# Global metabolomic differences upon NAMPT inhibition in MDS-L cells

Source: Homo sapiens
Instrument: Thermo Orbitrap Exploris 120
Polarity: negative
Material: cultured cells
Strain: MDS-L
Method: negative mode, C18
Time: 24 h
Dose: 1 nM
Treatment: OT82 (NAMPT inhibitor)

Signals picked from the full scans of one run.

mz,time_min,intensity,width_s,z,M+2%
71.014,0.80,1.2e5,2,-,-
604.952,0.80,1.1e5,2,-,-
740.003,0.80,3.2e5,5,1,-
918.980,0.80,3.0e5,5,-,-
600.970,0.80,2.7e5,3,-,-
606.971,0.80,2.5e5,4,-,-
635.994,0.80,2.5e5,4,-,-
833.964,0.80,2.3e5,4,-,-
803.962,0.80,2.3e5,1,-,-
740.958,0.80,2.2e5,5,-,-
690.949,0.80,2.1e5,2,-,-
937.001,0.80,2.1e5,4,-,-
129.056,0.80,2.0e5,2,-,-
725.987,0.80,1.9e5,4,-,-
587.982,0.80,1.9e5,4,-,-
481.983,0.80,1.8e5,5,-,-
966.959,0.80,1.8e5,4,-,-
359.998,0.80,1.6e5,5,-,-
807.991,0.80,1.3e5,7,-,-
927.971,0.80,1.2e5,4,-,-
127.997,0.80,1.1e5,2,-,-
620.967,0.81,3.1e5,4,-,-
813.995,0.81,3.0e5,4,2,-
791.982,0.81,3.0e5,4,-,-
594.990,0.81,2.7e5,4,-,-
567.986,0.81,2.6e5,4,-,-
866.978,0.81,2.6e5,4,-,-
761.013,0.81,2.4e5,3,2,-
727.019,0.81,2.3e5,5,-,-
198.075,0.81,2.3e5,3,-,-
579.966,0.81,2.3e5,3,-,-
683.982,0.81,2.1e5,2,-,-
673.028,0.81,2.0e5,5,-,-
639.957,0.81,1.5e5,1,-,-
533.992,0.81,1.4e5,3,-,-
772.951,0.81,1.1e5,2,-,-
255.233,0.81,9.6e4,2,-,-
294.093,0.81,3.6e5,1,-,-
376.096,0.81,3.5e5,3,-,-
698.500,0.81,2.9e5,2,-,-
799.968,0.81,2.5e5,3,-,-
792.965,0.81,2.2e5,5,-,-
891.026,0.81,2.2e5,4,-,-
598.955,0.81,2.2e5,4,-,-
907.979,0.81,1.9e5,3,-,-
622.106,0.81,1.9e5,2,-,-
885.964,0.81,1.7e5,4,-,-
944.007,0.81,1.7e5,4,-,-
722.966,0.81,1.7e5,3,-,-
628.983,0.81,1.7e5,4,-,-
540.103,0.81,1.6e5,2,-,-
120.032,0.81,1.5e5,19,-,-
414.006,0.81,1.4e5,5,-,-
836.008,0.81,1.4e5,3,-,-
609.489,0.81,1.1e5,2,-,-
790.034,0.81,9.5e4,3,-,-
143.023,0.81,8.6e4,1,-,-
850.024,0.82,3.6e5,2,-,-
702.970,0.82,3.6e5,4,-,-
809.022,0.82,3.3e5,4,-,-
862.003,0.82,3.2e5,4,-,-
657.499,0.82,2.7e5,5,-,-
739.502,0.82,2.4e5,4,-,-
647.972,0.82,2.3e5,4,-,-
925.020,0.82,2.1e5,1,-,-
873.985,0.82,2.0e5,5,2,-
862.983,0.82,1.9e5,4,-,-
637.966,0.82,1.9e5,3,-,-
799.000,0.82,1.8e5,5,-,-
710.959,0.82,1.7e5,6,-,-
322.995,0.82,1.7e5,7,-,-
809.524,0.82,1.6e5,3,-,-
755.976,0.82,1.5e5,5,-,-
918.012,0.82,1.4e5,2,-,-
855.976,0.82,1.4e5,2,-,-
869.992,0.82,1.3e5,4,-,-
867.479,0.82,1.3e5,3,-,-
733.014,0.82,1.2e5,3,-,-
929.991,0.82,1.1e5,3,-,-
847.988,0.82,1.0e5,2,-,-
705.985,0.82,2.9e5,5,-,-
802.014,0.82,2.7e5,4,-,-
912.951,0.82,2.4e5,5,-,-
720.011,0.82,2.4e5,4,-,-
817.009,0.82,2.1e5,4,-,-
914.986,0.82,2.0e5,4,-,-
747.489,0.82,2.0e5,2,-,-
970.993,0.82,1.8e5,4,-,-
695.963,0.82,1.7e5,3,-,-
755.954,0.82,1.7e5,6,-,-
569.005,0.82,1.7e5,5,-,-
932.027,0.82,1.6e5,4,-,-
640.964,0.82,1.5e5,4,-,-
838.043,0.82,1.4e5,2,-,-
915.966,0.82,1.4e5,3,-,-
115.040,0.82,1.3e5,3,-,-
760.971,0.82,1.1e5,3,-,-
881.002,0.82,1.1e5,4,-,-
658.478,0.82,1.0e5,2,-,-
751.960,0.83,2.7e5,5,-,-
